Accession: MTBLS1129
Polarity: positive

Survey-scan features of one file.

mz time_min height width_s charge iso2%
196.170 8.20 2.2e5 90 1 -
310.311 8.21 3.1e4 12 1 -
284.295 8.22 3.4e4 4 1 -
644.507 8.50 2.4e4 4 1 -
209.201 8.51 2.3e4 2 - -
600.482 8.51 2.5e4 4 1 8
561.412 8.52 4.7e4 3 1 6
605.438 8.52 3.6e4 4 1 -
517.387 8.52 4.1e4 4 1 6
413.266 8.59 9.3e5 3 1 2
391.284 8.59 6.8e4 3 1 8
413.474 8.59 4.2e4 3 1 -
338.342 8.75 1.6e5 3 1 2
304.300 9.00 4.5e4 3 - -
147.931 9.13 2.5e4 64 - -
149.931 9.52 2.4e4 65 - -
304.301 10.00 4.7e4 1 - -
279.094 10.50 4.4e4 2 1 -
111.091 10.51 3.6e4 4 - -
124.088 10.52 6.8e5 6 - -
125.086 10.52 4.7e4 7 - -
118.121 10.52 3.6e4 6 1 -
102.128 10.55 5.2e4 6 1 -
144.983 10.58 2.0e6 2 - -
103.956 10.58 1.3e6 2 1 42
146.982 10.58 9.2e5 2 1 -
145.984 10.58 7.1e4 2 - -
106.059 10.58 3.0e4 2 - -
413.266 10.58 3.0e4 3 1 -
361.235 10.58 2.4e4 3 - -
493.312 10.58 9.9e4 2 1 4
449.288 10.58 9.4e4 2 1 -
537.341 10.58 8.2e4 2 1 -
405.261 10.58 7.1e4 3 1 3
581.367 10.58 6.5e4 2 1 -
625.391 10.58 4.2e4 2 1 -
217.104 10.58 2.7e4 16 - -
165.112 10.59 4.2e4 2 - -
158.963 10.59 3.9e4 3 - -
850.556 10.59 5.1e5 1 1 8
876.570 10.59 1.9e5 2 1 11
247.167 10.59 1.5e5 2 - -
349.181 10.59 1.0e5 2 1 -
824.550 10.59 1.0e5 2 1 16
230.141 10.59 8.2e4 5 - -
305.158 10.59 6.6e4 2 1 -
261.130 10.59 6.4e4 2 - -
393.209 10.59 3.1e4 2 - -
848.537 10.59 3.0e4 2 1 -
309.088 10.59 2.6e4 2 - -
437.237 10.59 2.6e4 1 - -
782.565 10.60 3.8e6 2 1 11
808.582 10.60 1.5e6 2 1 19
780.552 10.60 2.2e5 2 1 -
756.550 10.60 1.9e5 2 1 -
798.541 10.60 1.7e5 1 1 -
782.851 10.60 1.5e5 1 - -
725.554 10.60 1.1e5 1 - -
834.595 10.60 9.5e4 2 - -
832.577 10.60 8.0e4 2 1 -
766.575 10.60 6.3e4 2 - -
723.489 10.60 3.7e4 2 - -
807.566 10.60 2.4e4 1 - -
804.549 10.60 2.3e4 2 - -
760.586 10.60 4.4e6 2 1 7
786.600 10.60 1.9e6 2 1 9
214.918 10.60 4.6e5 2 - -
758.567 10.60 2.5e5 2 1 -
734.568 10.60 2.4e5 2 1 -
760.863 10.60 1.7e5 2 - -
703.572 10.60 1.6e5 2 1 -
255.942 10.60 1.6e5 1 - -
705.587 10.60 1.1e5 2 1 -
844.535 10.60 9.0e4 2 1 11
813.679 10.60 8.5e4 2 1 18
812.611 10.60 8.5e4 1 - -
239.966 10.60 8.1e4 2 - -
792.569 10.60 7.6e4 1 2 -
779.558 10.60 6.7e4 1 2 -
744.589 10.60 6.7e4 2 1 41
344.875 10.60 6.2e4 1 - -
232.927 10.60 5.1e4 2 - -
198.938 10.60 4.8e4 2 - -
727.568 10.60 4.1e4 3 - -
474.832 10.60 4.0e4 1 - -
870.546 10.60 3.4e4 2 1 -
494.809 10.60 3.1e4 1 - -
789.622 10.60 3.0e4 2 - -
763.608 10.60 2.5e4 2 - -
399.771 10.61 5.6e5 2 2 -
139.987 10.61 4.2e5 3 1 34
478.330 10.61 2.4e5 2 1 4
412.780 10.61 2.3e5 2 2 -
504.344 10.61 1.2e5 2 1 -
464.750 10.61 7.8e4 2 2 -
371.264 10.61 7.3e4 2 2 -
506.359 10.61 6.1e4 2 1 -
372.271 10.61 5.6e4 2 2 -
321.210 10.61 5.0e4 2 - -
398.761 10.61 4.4e4 2 2 -
386.760 10.61 4.3e4 2 - -
426.318 10.61 3.8e4 2 2 -
477.755 10.61 3.7e4 2 - -
362.235 10.61 3.4e4 2 - -
184.072 10.61 3.3e4 2 - -
273.917 10.61 3.3e4 2 - -
732.557 10.61 2.9e4 3 - -
752.557 10.61 2.7e4 2 - -
577.518 10.61 2.4e4 3 1 -
404.786 10.61 2.4e4 2 2 -
319.194 10.61 2.3e4 2 - -
98.960 10.61 7.8e4 3 - -
230.889 10.61 4.8e4 3 - -
271.916 10.61 4.7e4 2 - -
391.781 10.61 4.0e4 3 - -
100.956 10.61 3.1e4 2 - -
137.987 10.62 6.6e4 5 - -
165.986 10.62 4.1e4 3 - -
247.891 10.62 3.5e4 3 - -
96.960 10.62 5.0e4 7 - -
112.977 10.62 2.7e4 4 - -
90.506 10.63 3.3e4 4 - -
172.956 10.63 4.7e4 4 - -
81.520 10.63 3.7e4 8 - -
225.911 10.63 3.0e4 2 - -
241.884 10.63 2.7e4 2 - -
174.954 10.63 2.5e4 3 - -
142.976 10.64 5.4e4 8 - -
131.929 10.64 3.0e4 3 - -
89.507 10.64 4.1e4 20 - -
111.983 10.64 2.3e4 21 - -
128.951 10.66 2.7e5 35 1 -
169.977 10.67 3.8e4 23 - -
158.961 10.67 9.6e4 14 - -
125.987 10.68 2.5e5 17 - -
112.955 10.68 2.7e4 12 - -
260.922 10.69 2.4e4 5 - -
130.967 10.70 3.5e5 13 1 1
97.991 10.70 7.1e4 15 - -
167.012 10.70 2.4e4 18 - -
208.943 10.72 3.2e4 14 1 -
154.989 10.90 8.7e4 27 - -
113.964 10.93 4.5e5 36 1 -
214.918 11.00 1.1e6 1 - -
84.959 11.00 9.0e5 1 - -
232.928 11.00 1.0e5 1 - -
298.043 11.00 7.4e4 1 - -
279.094 11.00 5.7e4 2 - -
241.979 11.00 3.3e4 2 - -
316.053 11.00 3.0e4 2 - -
88.951 11.00 2.5e4 1 - -
141.960 11.01 3.2e5 39 - -
182.985 11.01 4.8e4 26 - -
214.918 11.50 1.0e6 1 - -
84.959 11.50 9.5e5 1 1 -
344.878 11.50 2.0e5 2 - -
298.043 11.50 1.1e5 1 1 -
238.884 11.50 1.1e5 2 - -
232.928 11.50 1.0e5 2 - -
241.979 11.50 3.8e4 2 - -
88.952 11.50 2.9e4 1 - -
158.026 11.84 2.7e4 79 - -
